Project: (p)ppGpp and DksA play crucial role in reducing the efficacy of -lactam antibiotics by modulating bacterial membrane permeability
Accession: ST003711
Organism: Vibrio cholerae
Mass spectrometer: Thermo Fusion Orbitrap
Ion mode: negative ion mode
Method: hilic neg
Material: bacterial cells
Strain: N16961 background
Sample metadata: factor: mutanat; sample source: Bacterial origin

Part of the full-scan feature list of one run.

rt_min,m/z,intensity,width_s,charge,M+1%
3.16,103.0035,2.1e4,121,-,-
3.16,244.1304,1.9e4,7,-,-
3.16,277.9922,1.8e4,12,-,-
3.16,252.9703,1.7e4,12,-,-
3.16,135.0451,1.6e4,165,-,-
3.16,375.1312,1.3e4,27,-,-
3.16,400.8355,1.2e4,11,-,-
3.16,159.0298,9.8e3,9,-,-
3.16,189.0404,8.8e3,9,-,-
3.16,158.9117,8.5e3,156,-,-
3.16,398.8385,8.3e3,11,-,-
3.16,160.9113,7.9e3,153,-,-
3.16,293.0032,7.0e3,44,-,-
3.16,472.7709,4.5e3,11,-,-
3.18,229.1195,3.7e4,7,-,-
3.18,205.1598,2.7e4,136,1,16
3.18,256.9909,2.3e4,7,-,-
3.18,467.2441,1.8e4,110,-,-
3.18,324.9058,1.2e4,11,-,-
3.18,297.2437,1.2e4,165,-,-
3.18,177.0920,1.1e4,140,-,-
3.18,178.9519,9.9e3,9,-,-
3.18,255.0889,8.1e3,23,-,-
3.18,548.7010,7.0e3,11,-,-
3.18,93.0344,6.6e3,142,-,-
3.18,435.1525,6.1e3,23,-,-
3.18,316.7282,6.1e3,27,-,-
3.18,550.6984,5.7e3,7,-,-
3.18,417.3225,5.3e3,39,-,-
3.18,123.9019,5.3e3,44,-,-
3.18,124.0014,4.8e3,32,-,-
3.18,344.9312,4.7e3,9,-,-
3.18,421.1620,4.7e3,7,-,-
3.21,242.9854,3.1e4,131,-,-
3.21,262.0182,1.5e4,12,-,-
3.21,357.7188,1.1e4,41,-,-
3.21,391.0212,1.1e4,76,-,-
3.21,581.5141,9.0e3,27,-,-
3.21,212.0751,8.7e3,124,-,-
3.21,108.0215,8.6e3,53,-,-
3.21,435.6459,7.7e3,48,-,-
3.21,254.9681,7.6e3,92,-,-
3.21,583.5113,7.5e3,46,-,-
3.21,296.7599,7.1e3,9,-,-
3.21,511.5756,6.4e3,28,-,-
3.21,298.7569,6.3e3,53,-,-
3.21,242.2208,5.0e3,43,-,-
3.21,211.1340,4.8e3,25,-,-
3.24,688.3835,1.8e4,85,-,-
3.24,162.9398,1.8e4,16,-,-
3.24,293.0661,1.4e4,12,-,-
3.24,279.2331,1.2e4,177,-,-
3.24,314.7311,1.1e4,35,-,-
3.24,248.1739,1.1e4,117,-,-
3.24,509.5785,1.1e4,48,-,-
3.24,618.4453,1.0e4,50,-,-
3.24,764.3137,9.9e3,11,-,-
3.24,524.5439,7.6e3,19,-,-
3.24,782.2846,7.2e3,41,-,-
3.24,657.4436,6.1e3,19,-,-
3.24,154.0369,5.9e3,28,-,-
3.24,450.6114,5.1e3,21,-,-
3.27,119.9468,4.8e4,55,-,-
3.27,540.5178,2.3e4,19,-,-
3.27,121.9439,1.8e4,19,-,-
3.27,191.1077,1.7e4,167,-,-
3.27,122.0327,9.0e3,133,-,-
3.27,762.3167,7.8e3,21,-,-
3.27,766.3108,6.9e3,57,-,-
3.27,992.1032,6.5e3,18,-,-
3.27,341.7449,5.0e3,34,-,-
3.30,341.0272,2.0e4,14,-,-
3.30,126.0171,1.0e4,154,-,-
3.30,430.9337,9.8e3,12,-,-
3.30,432.9310,7.9e3,11,-,-
3.30,298.7520,6.5e3,80,-,-
3.30,778.2900,6.2e3,9,-,-
3.30,462.5910,6.1e3,16,-,-
3.30,326.7519,5.0e3,21,-,-
3.30,386.6663,4.4e3,9,-,-
3.33,367.0299,8.6e3,11,-,-
3.33,284.0657,8.2e3,11,-,-
3.33,185.0819,6.8e3,73,-,-
3.33,414.8504,6.6e3,27,-,-
3.33,213.8798,6.0e3,19,-,-
3.33,240.9524,5.3e3,18,-,-
3.33,85.9994,4.7e3,27,-,-
3.36,357.0012,4.9e4,14,-,-
3.36,254.0802,2.5e4,9,-,-
3.36,359.1251,2.3e4,14,-,-
3.36,319.0452,2.3e4,12,-,-
3.36,381.0456,1.1e4,14,-,-
3.36,343.0243,5.9e3,7,-,-
3.36,285.2712,5.6e3,27,-,-
3.36,253.8270,5.3e3,25,-,-
3.36,218.9862,4.6e3,34,-,-
3.36,201.8020,4.5e3,19,-,-
3.39,160.0614,4.2e4,11,-,-
3.39,358.9984,2.0e4,12,-,-
3.39,418.9335,9.9e3,19,-,-
